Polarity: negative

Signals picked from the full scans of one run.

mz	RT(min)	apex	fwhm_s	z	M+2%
662.291	5.23	8.1e0	6	-	-
979.354	5.24	2.4e1	4	-	-
537.336	5.25	1.2e1	6	-	-
103.920	5.25	1.0e1	8	-	-
842.125	5.25	9.1e0	2	-	-
809.323	5.25	5.7e0	4	-	-
133.014	5.26	2.9e1	8	-	-
121.030	5.26	2.9e1	5	-	-
730.067	5.26	2.4e1	7	-	-
731.229	5.26	2.0e1	4	-	-
563.016	5.28	3.9e1	5	-	-
978.110	5.28	3.5e1	3	-	-
542.047	5.28	3.5e1	2	-	-
679.136	5.28	3.0e1	7	-	-
385.156	5.28	2.9e1	6	-	-
427.105	5.28	2.7e1	4	-	-
926.191	5.28	2.7e1	3	-	-
564.015	5.28	2.6e1	5	-	-
559.024	5.28	2.4e1	4	-	-
119.051	5.28	1.0e1	3	-	-
591.146	5.28	8.1e0	6	-	-
807.297	5.29	2.7e1	5	-	-
963.165	5.29	2.5e1	3	-	-
808.313	5.29	1.1e1	6	-	-
550.992	5.29	1.1e1	4	-	-
613.974	5.29	7.1e0	5	-	-
163.039	5.29	6.1e0	4	-	-
515.008	5.29	3.8e1	3	-	-
789.236	5.29	3.8e1	7	-	-
577.016	5.29	3.7e1	6	-	-
533.019	5.29	3.6e1	4	-	-
677.931	5.29	2.0e1	3	-	-
162.983	5.29	1.4e1	5	-	-
633.252	5.29	8.1e0	3	-	-
460.079	5.30	2.2e1	3	-	-
179.105	5.30	1.5e1	4	-	-
481.095	5.31	3.2e1	4	-	-
152.899	5.31	1.4e1	5	-	-
223.060	5.32	4.2e1	4	-	-
745.311	5.32	3.7e1	6	-	-
782.312	5.32	1.5e1	3	-	-
134.986	5.33	9.1e0	7	-	-
809.241	5.33	6.1e0	3	-	-
759.258	5.34	3.8e1	5	-	-
777.323	5.34	3.4e1	4	-	-
117.931	5.35	1.1e1	4	-	-
427.100	5.36	2.3e1	4	-	-
853.348	5.36	7.1e0	3	-	-
686.246	5.37	1.6e1	4	-	-
484.072	5.38	3.0e1	3	-	-
841.343	5.38	7.1e0	3	-	-
870.321	5.39	8.9e0	4	-	-
757.238	5.40	2.5e1	5	-	-
731.071	5.40	1.9e1	3	-	-
799.210	5.40	1.3e1	2	-	-
162.979	5.40	1.2e1	6	-	-
179.105	5.41	3.0e1	5	-	-
428.102	5.41	1.0e1	8	-	-
455.124	5.42	9.1e0	5	-	-
535.314	5.43	3.0e1	17	-	-
698.074	5.43	1.1e1	4	-	-
205.055	5.43	9.6e0	6	-	-
727.043	5.43	8.1e0	4	-	-
367.108	5.44	2.7e1	3	-	-
716.049	5.44	2.1e1	3	-	-
726.069	5.44	2.0e1	3	-	-
295.082	5.44	1.6e1	3	-	-
479.094	5.44	1.3e1	3	-	-
810.022	5.44	8.2e0	3	-	-
456.090	5.44	6.1e0	4	-	-
115.922	5.45	1.7e1	23	-	-
735.101	5.45	1.4e1	5	-	-
929.181	5.45	6.1e0	3	-	-
856.331	5.45	5.1e0	3	-	-
682.363	5.45	1.2e1	5	-	-
247.061	5.46	1.1e1	3	-	-
741.121	5.46	6.1e0	5	-	-
679.143	5.47	2.1e1	4	-	-
145.935	5.47	6.5e0	4	-	-
537.320	5.48	1.0e1	4	-	-
183.017	5.49	1.4e1	8	-	-
683.383	5.49	1.3e1	5	-	-
556.120	5.50	5.1e0	6	-	-
137.008	5.51	4.4e1	5	-	-
102.951	5.51	2.2e1	11	-	-
125.098	5.51	8.9e0	3	-	-
100.934	5.53	8.1e0	4	-	-
791.276	5.54	8.1e0	4	-	-
792.243	5.56	3.6e0	3	-	-
117.924	5.56	7.5e0	7	-	-
122.060	5.56	4.5e0	4	-	-
462.087	5.57	1.3e1	7	-	-
709.175	5.57	6.1e0	5	-	-
262.850	5.58	7.6e0	6	-	-
128.934	5.58	6.3e0	4	-	-
842.316	5.58	3.0e0	3	-	-
173.869	5.59	9.1e0	4	-	-
372.040	5.59	5.1e0	5	-	-
103.920	5.60	1.2e1	15	-	-
517.148	5.60	6.1e0	6	-	-
206.978	5.61	1.5e1	5	-	-
162.981	5.61	1.3e1	3	-	-
868.338	5.61	6.1e0	6	-	-
647.290	5.61	4.1e0	3	-	-
827.225	5.62	6.1e0	3	-	-
478.089	5.62	1.8e1	4	-	-
134.986	5.63	1.0e1	7	-	-
491.173	5.63	4.6e0	5	-	-
447.047	5.63	4.1e0	5	-	-
183.012	5.64	1.0e1	5	-	-
349.098	5.64	4.1e0	3	-	-
179.112	5.67	5.1e0	4	-	-
160.895	5.67	4.1e0	3	-	-
853.364	5.67	3.0e0	3	-	-
387.170	5.67	3.8e1	5	-	-
181.124	5.67	2.3e1	5	-	-
178.981	5.67	1.0e1	7	-	-
745.280	5.69	2.0e1	4	-	-
183.017	5.69	1.7e1	4	-	-
577.317	5.69	7.7e0	6	-	-
102.948	5.70	2.6e1	7	-	-
678.136	5.70	1.8e1	10	-	-
587.152	5.71	3.8e1	6	-	-
567.332	5.71	5.8e0	4	-	-
145.932	5.72	1.0e1	9	-	-
521.333	5.72	2.5e1	4	-	-
690.091	5.72	2.1e1	5	-	-
519.313	5.72	1.1e1	6	-	-
775.317	5.73	3.5e1	4	-	-
118.990	5.73	7.9e0	7	-	-
469.785	5.73	6.1e0	6	-	-
776.336	5.74	1.7e1	3	-	-
606.178	5.74	8.1e0	4	-	-
613.150	5.75	2.6e1	4	-	-
462.088	5.75	1.7e1	4	-	-
134.992	5.75	1.1e1	4	-	-
595.181	5.75	6.1e0	8	-	-
850.298	5.75	5.1e0	8	-	-
600.238	5.75	5.1e0	4	-	-
693.107	5.76	3.1e1	5	1	-
679.138	5.76	1.3e1	5	-	-
134.868	5.76	6.5e0	5	-	-
614.177	5.76	6.1e0	2	-	-
521.326	5.77	2.4e1	3	-	-
839.301	5.77	1.8e1	6	-	-
825.299	5.77	1.1e1	5	-	-
861.234	5.78	9.2e0	6	-	-
565.163	5.78	9.1e0	5	-	-
484.057	5.78	5.1e0	5	-	-
594.182	5.78	1.9e1	3	-	-
678.144	5.78	1.2e1	4	-	-
125.875	5.78	6.1e0	4	-	-
128.929	5.78	4.1e0	5	-	-
546.111	5.79	1.1e1	5	-	-
145.929	5.80	1.0e1	9	-	-
779.329	5.81	2.0e1	4	-	-
146.942	5.81	1.3e1	9	-	-
102.951	5.82	2.9e1	4	-	-
115.920	5.82	2.0e1	9	-	-
206.975	5.82	1.9e1	7	-	-
117.937	5.82	5.4e0	3	-	-
523.355	5.84	2.3e1	5	-	-
162.986	5.84	1.1e1	5	-	-
793.275	5.84	9.1e0	4	-	-
133.011	5.84	8.1e0	4	-	-
101.953	5.84	4.1e0	3	-	-
519.313	5.86	3.7e1	2	-	-
467.121	5.86	1.1e1	3	-	-
152.898	5.86	7.1e0	5	-	-
959.303	5.88	1.1e1	3	-	-
538.326	5.88	3.0e0	4	-	-
183.015	5.91	1.7e1	4	-	-
523.343	5.91	1.7e1	5	-	-
103.923	5.91	1.6e1	10	-	-
574.246	5.91	8.9e0	4	-	-
172.875	5.91	5.1e0	7	-	-
102.951	5.92	2.1e1	11	-	-
837.330	5.92	1.5e1	4	-	-
600.230	5.92	7.1e0	3	-	-
206.973	5.93	1.5e1	3	-	-
146.935	5.93	1.3e1	6	-	-
535.326	5.93	4.1e0	5	-	-
521.336	5.94	3.8e1	14	-	-
125.871	5.94	8.1e0	3	-	-
178.981	5.94	8.1e0	8	-	-
117.930	5.94	1.3e1	8	-	-
118.989	5.95	8.5e0	7	-	-
145.935	5.95	7.1e0	4	-	-
133.014	5.96	9.1e0	5	-	-
959.279	5.97	1.6e1	5	-	-
546.073	5.98	4.4e1	3	-	-
991.199	5.98	2.7e1	2	1	-
572.052	5.98	2.6e1	5	-	-
592.016	5.98	2.4e1	4	-	-
223.059	5.98	1.6e1	3	-	-
477.865	5.98	1.1e1	2	-	-
1009.157	5.99	4.1e1	4	-	-
1011.146	5.99	2.4e1	2	-	-
874.259	5.99	1.1e1	3	-	-
977.197	6.00	4.1e1	2	-	-
